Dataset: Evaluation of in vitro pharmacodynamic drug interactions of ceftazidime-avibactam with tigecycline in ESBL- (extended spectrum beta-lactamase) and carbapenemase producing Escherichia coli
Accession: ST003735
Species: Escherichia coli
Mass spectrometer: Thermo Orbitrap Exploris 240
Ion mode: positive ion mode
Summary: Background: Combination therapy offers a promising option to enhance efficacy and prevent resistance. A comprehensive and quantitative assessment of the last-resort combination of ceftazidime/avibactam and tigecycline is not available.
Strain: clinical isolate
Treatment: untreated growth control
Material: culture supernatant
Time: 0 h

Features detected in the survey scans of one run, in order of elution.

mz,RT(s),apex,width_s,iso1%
87.0552,608,2.0e6,6,-
179.1284,608,1.7e6,9,-
175.1076,608,1.3e6,11,-
751.3719,609,1.5e6,9,32
256.1424,609,9.1e5,7,-
515.2568,609,9.1e5,7,-
329.1817,609,6.8e5,17,-
260.1239,609,6.3e5,8,-
269.1729,610,9.1e5,18,-
587.2599,611,3.9e6,8,23
437.2504,611,8.8e5,8,22
410.1556,611,8.0e5,5,-
110.0712,611,7.7e5,13,-
358.2466,611,7.3e5,8,-
295.1510,611,6.2e5,5,-
376.1826,611,6.0e5,9,-
228.4173,611,5.8e5,17,-
90.0548,612,4.7e6,10,-
270.1578,612,4.1e6,16,-
156.0767,612,3.9e6,15,-
191.1025,612,3.6e6,10,8
345.2494,612,2.7e6,11,17
83.0602,612,1.4e6,8,-
561.7980,612,1.2e6,10,53
384.1875,613,5.3e6,11,18
88.0392,613,5.0e6,8,4
457.2401,613,1.8e6,10,29
67.2906,613,7.5e5,15,-
513.3139,613,6.5e5,8,-
110.0568,613,5.9e5,8,-
251.1501,614,3.8e6,19,-
270.1810,614,2.6e6,14,15
245.1031,614,1.1e6,11,-
450.1866,614,7.4e5,7,-
269.1021,614,5.7e5,13,-
568.2719,615,4.2e6,16,25
525.3389,615,3.1e6,24,28
346.0544,615,8.3e5,6,-
354.2133,615,8.2e5,9,-
484.2031,615,7.4e5,9,-
359.2399,615,6.0e5,9,-
608.2662,615,5.7e5,7,-
390.1867,615,2.1e6,7,21
272.1350,616,3.9e6,8,11
72.0806,617,4.2e6,10,-
555.2289,617,1.5e6,6,27
412.1841,617,9.7e5,11,20
333.1054,617,6.7e5,6,-
247.1202,617,6.4e5,13,-
669.3191,617,5.8e5,9,-
537.2657,618,1.1e6,8,22
331.1608,618,7.0e5,11,-
269.1516,619,2.3e6,9,-
291.1424,619,1.5e6,13,15
515.2817,619,1.3e6,7,22
403.2185,619,8.5e5,11,-
269.2215,619,7.5e5,13,-
568.2601,619,7.3e5,6,-
356.1425,619,7.0e5,10,-
513.2662,619,6.5e5,9,-
502.2502,620,2.9e6,7,29
578.2661,620,2.2e6,7,29
516.3134,620,1.8e6,10,-
246.1101,620,1.6e6,10,-
70.0638,620,1.3e6,12,-
591.2975,620,1.0e6,6,24
343.1721,620,6.6e5,9,-
61.2787,620,5.7e5,10,-
489.2186,621,2.1e6,9,24
267.0949,621,1.3e6,9,-
755.3551,621,1.2e6,9,37
536.3072,622,1.1e6,7,33
420.1849,622,6.2e5,10,-
475.2395,623,1.7e6,7,19
233.9558,623,1.1e6,6,-
604.2815,623,9.2e5,12,-
237.9629,623,6.7e5,7,-
256.1654,624,2.8e6,7,-
318.1657,624,1.0e6,7,-
322.1755,624,9.4e5,7,-
322.1739,624,6.1e5,5,-
276.1075,625,3.5e6,7,15
199.0824,625,6.0e5,6,-
428.2102,625,6.0e5,6,-
361.1714,625,5.9e5,9,-
409.2554,625,5.8e5,9,31
74.0599,626,2.0e6,16,-
323.1842,626,1.6e6,7,-
411.2349,626,6.6e5,10,44
191.1025,627,2.3e6,7,10
227.6548,627,1.3e6,14,32
290.1233,627,1.1e6,11,-
90.0548,628,5.0e6,10,-
244.1290,628,3.4e6,7,12
586.2824,628,3.0e6,10,24
455.3056,628,2.6e6,21,13
372.1875,628,1.1e6,8,18
258.1560,628,1.1e6,6,-
428.2865,628,9.4e5,22,-
517.2863,628,7.9e5,8,29
485.2351,628,6.8e5,15,23
430.1929,628,5.7e5,12,27
118.0861,628,7.0e6,24,-
168.0766,628,4.8e6,8,8
72.0806,628,4.4e6,12,-
120.0806,628,1.7e6,14,-
231.0974,629,4.2e6,6,12
229.1294,629,1.9e6,8,12
467.2609,629,1.5e6,7,22
244.1654,630,7.5e5,9,-
293.1130,631,1.7e6,6,15
311.1236,632,3.2e6,6,-
227.1025,632,3.1e6,16,11
74.0599,632,1.8e6,5,-
230.1134,632,1.0e6,7,-
230.1498,632,9.4e5,8,-
581.8137,632,8.7e5,14,54
346.1607,632,7.5e5,6,-
275.1349,632,5.9e5,6,-
147.0763,633,3.5e6,14,-
203.1025,633,1.5e6,8,11
520.2762,633,8.1e5,18,33
458.2969,633,7.9e5,7,21
414.1981,633,7.5e5,11,-
556.2720,633,7.2e5,13,32
90.0548,634,5.2e6,8,-
118.0861,635,6.5e6,6,-
150.0581,635,4.4e6,71,-
359.2651,635,7.8e5,11,17
511.3233,635,6.7e5,9,-
86.0963,636,7.0e6,93,-
70.0650,636,6.1e6,54,-
72.0806,636,4.4e6,15,6
562.2709,636,8.8e5,8,24
358.1719,636,5.8e5,8,-
74.0599,637,1.6e6,7,-
345.2242,639,1.4e6,11,18
612.2978,639,7.2e5,19,24
323.1841,641,1.5e6,10,-
70.0638,641,1.4e6,11,-
288.1379,641,5.7e5,7,-
176.1028,644,7.5e6,5,8
159.0762,644,5.5e6,5,6
289.2000,644,5.3e6,21,6
237.0901,644,3.4e6,11,-
203.1500,644,2.9e6,9,-
189.0868,644,2.2e6,7,-
272.1350,644,1.1e6,7,-
362.1555,644,1.0e6,7,-
310.1845,644,8.0e5,13,-
575.3978,644,7.3e5,9,42
72.0512,644,6.5e5,22,-
376.1710,645,8.0e5,9,-
290.1233,646,8.0e5,11,-
198.0848,646,6.9e5,6,-
311.1235,647,5.8e5,7,-
186.6222,647,5.8e5,10,-
603.3338,648,3.3e6,8,30
118.0861,649,5.8e6,13,-
90.0548,649,4.9e6,5,-
274.1872,649,4.2e6,10,11
72.0806,649,4.1e6,8,-
467.2605,649,1.1e6,8,24
372.2368,649,1.0e6,8,-
84.0806,649,7.6e5,17,-
428.2611,650,1.9e6,7,16
330.1768,651,1.7e6,7,15
133.1051,651,1.1e6,112,-
389.1186,651,8.0e5,6,-
158.1174,651,6.7e5,112,-
744.3510,651,6.0e5,8,46
403.2296,652,1.1e6,6,-
359.2399,652,6.3e5,8,-
457.2400,653,4.4e6,6,22
346.1829,653,1.5e6,6,-
414.1979,653,1.2e6,10,18
148.0545,653,7.0e5,6,-
267.1007,654,5.4e6,10,-
290.2097,654,1.2e6,12,-
103.0581,654,9.4e5,5,-
290.1346,654,7.4e5,6,-
175.1187,654,6.4e5,19,-
343.1722,654,2.1e6,6,14
149.0572,654,1.8e6,9,-
297.1076,654,1.2e6,6,-
288.1890,654,8.6e5,8,-
218.1246,655,3.6e6,8,7
153.0770,655,1.8e6,8,-
345.2241,656,7.6e6,6,17
148.0644,656,4.0e6,5,19
375.2234,656,1.9e6,11,-
131.0337,656,1.7e6,9,-
148.0659,656,1.6e6,5,-
85.0283,656,1.3e6,5,-
556.3191,656,1.2e6,11,33
268.1039,656,6.1e5,11,-
148.0565,657,4.0e6,4,-
476.2820,657,1.2e6,8,-
451.2657,657,5.7e5,7,-
295.1780,658,8.1e5,6,-
